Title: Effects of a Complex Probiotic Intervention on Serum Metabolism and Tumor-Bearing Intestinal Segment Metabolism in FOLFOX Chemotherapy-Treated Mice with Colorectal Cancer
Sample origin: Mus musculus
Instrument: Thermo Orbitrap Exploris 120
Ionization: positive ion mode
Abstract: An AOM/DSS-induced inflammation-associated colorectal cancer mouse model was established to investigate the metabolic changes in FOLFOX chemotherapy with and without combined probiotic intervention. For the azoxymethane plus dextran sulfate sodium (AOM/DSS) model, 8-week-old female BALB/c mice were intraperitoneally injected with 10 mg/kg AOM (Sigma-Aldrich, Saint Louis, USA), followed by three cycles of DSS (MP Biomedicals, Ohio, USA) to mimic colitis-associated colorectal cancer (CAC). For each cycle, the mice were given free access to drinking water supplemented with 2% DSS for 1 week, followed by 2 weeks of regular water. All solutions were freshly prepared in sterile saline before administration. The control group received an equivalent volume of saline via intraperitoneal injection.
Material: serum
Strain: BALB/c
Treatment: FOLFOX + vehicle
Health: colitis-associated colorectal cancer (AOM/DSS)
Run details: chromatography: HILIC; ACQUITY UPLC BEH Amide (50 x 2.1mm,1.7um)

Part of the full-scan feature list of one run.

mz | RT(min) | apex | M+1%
99.092 | 0.71 | 5.4e5 | -
627.535 | 0.71 | 3.8e5 | -
821.533 | 0.71 | 3.7e5 | -
429.373 | 0.71 | 3.1e5 | -
846.537 | 0.71 | 2.9e5 | -
279.083 | 0.71 | 2.8e5 | -
788.709 | 0.71 | 2.6e5 | -
904.586 | 0.71 | 2.6e5 | -
830.623 | 0.71 | 2.2e5 | -
672.526 | 0.71 | 1.9e5 | -
531.311 | 0.71 | 1.2e5 | -
842.625 | 0.72 | 9.4e5 | 52
90.091 | 0.72 | 8.1e5 | -
244.263 | 0.72 | 4.2e5 | -
113.071 | 0.72 | 3.9e5 | -
318.300 | 0.72 | 2.9e5 | -
200.237 | 0.72 | 2.8e5 | -
540.447 | 0.72 | 2.3e5 | -
854.557 | 0.72 | 1.8e5 | -
344.228 | 0.73 | 6.0e5 | -
158.060 | 0.73 | 4.8e5 | -
130.086 | 0.73 | 4.1e5 | -
146.060 | 0.73 | 4.0e5 | -
443.273 | 0.73 | 3.7e5 | -
423.276 | 0.73 | 3.3e5 | 36
272.186 | 0.73 | 3.1e5 | -
191.023 | 0.73 | 2.9e5 | -
102.091 | 0.73 | 2.7e5 | -
174.128 | 0.73 | 2.3e5 | -
396.275 | 0.73 | 1.6e5 | -
226.180 | 0.74 | 2.7e6 | 15
244.191 | 0.74 | 2.1e6 | 14
125.071 | 0.74 | 1.5e6 | -
198.185 | 0.74 | 6.8e5 | -
122.071 | 0.74 | 6.0e5 | -
114.091 | 0.74 | 4.8e5 | -
266.173 | 0.74 | 4.7e5 | -
180.175 | 0.74 | 4.5e5 | -
817.652 | 0.74 | 3.5e5 | -
464.283 | 0.74 | 3.5e5 | -
170.071 | 0.74 | 3.0e5 | -
411.322 | 0.74 | 2.8e5 | -
300.290 | 0.74 | 2.8e5 | -
147.055 | 0.74 | 2.3e5 | -
85.076 | 0.74 | 2.1e5 | -
219.077 | 0.74 | 1.8e5 | -
536.166 | 0.74 | 1.7e5 | -
288.253 | 0.74 | 1.6e5 | -
89.071 | 0.74 | 1.5e5 | -
108.056 | 0.75 | 1.3e6 | -
795.571 | 0.75 | 7.1e5 | -
610.184 | 0.75 | 4.7e5 | -
251.077 | 0.75 | 4.0e5 | -
482.294 | 0.75 | 3.9e5 | -
172.087 | 0.75 | 3.8e5 | -
81.045 | 0.75 | 3.4e5 | -
482.405 | 0.75 | 2.6e5 | -
140.082 | 0.75 | 2.4e5 | -
137.046 | 0.75 | 2.0e5 | -
302.305 | 0.75 | 1.9e5 | -
801.546 | 0.75 | 1.8e5 | -
88.051 | 0.75 | 1.8e5 | -
246.134 | 0.75 | 1.7e5 | -
306.119 | 0.75 | 1.7e5 | -
289.249 | 0.75 | 1.7e5 | -
218.092 | 0.76 | 1.5e6 | 14
500.305 | 0.76 | 1.2e6 | 32
173.071 | 0.76 | 8.6e5 | -
266.186 | 0.76 | 6.2e5 | -
493.293 | 0.76 | 4.9e5 | -
72.081 | 0.76 | 4.3e5 | -
445.289 | 0.76 | 2.9e5 | 61
167.093 | 0.76 | 2.9e5 | -
685.204 | 0.76 | 2.8e5 | -
307.108 | 0.76 | 2.5e5 | -
628.500 | 0.76 | 2.3e5 | -
178.071 | 0.76 | 2.3e5 | -
612.183 | 0.76 | 2.0e5 | -
339.290 | 0.76 | 1.8e5 | -
670.579 | 0.76 | 1.6e5 | -
88.112 | 0.76 | 1.2e5 | -
72.044 | 0.76 | 1.1e5 | -
111.055 | 0.78 | 2.5e6 | 6
517.331 | 0.78 | 4.6e5 | -
181.097 | 0.78 | 4.2e5 | -
465.286 | 0.78 | 4.0e5 | -
137.071 | 0.78 | 3.8e5 | -
245.095 | 0.78 | 3.7e5 | -
84.044 | 0.78 | 2.4e5 | -
795.070 | 0.78 | 2.1e5 | -
475.282 | 0.78 | 1.8e5 | -
758.224 | 0.78 | 1.7e5 | -
246.098 | 0.78 | 1.7e5 | -
510.291 | 0.78 | 1.6e5 | -
143.082 | 0.78 | 1.5e5 | -
171.092 | 0.78 | 1.3e5 | -
452.395 | 0.78 | 1.3e5 | -
893.562 | 0.78 | 1.3e5 | -
148.060 | 0.78 | 1.2e5 | -
142.123 | 0.78 | 9.6e4 | -
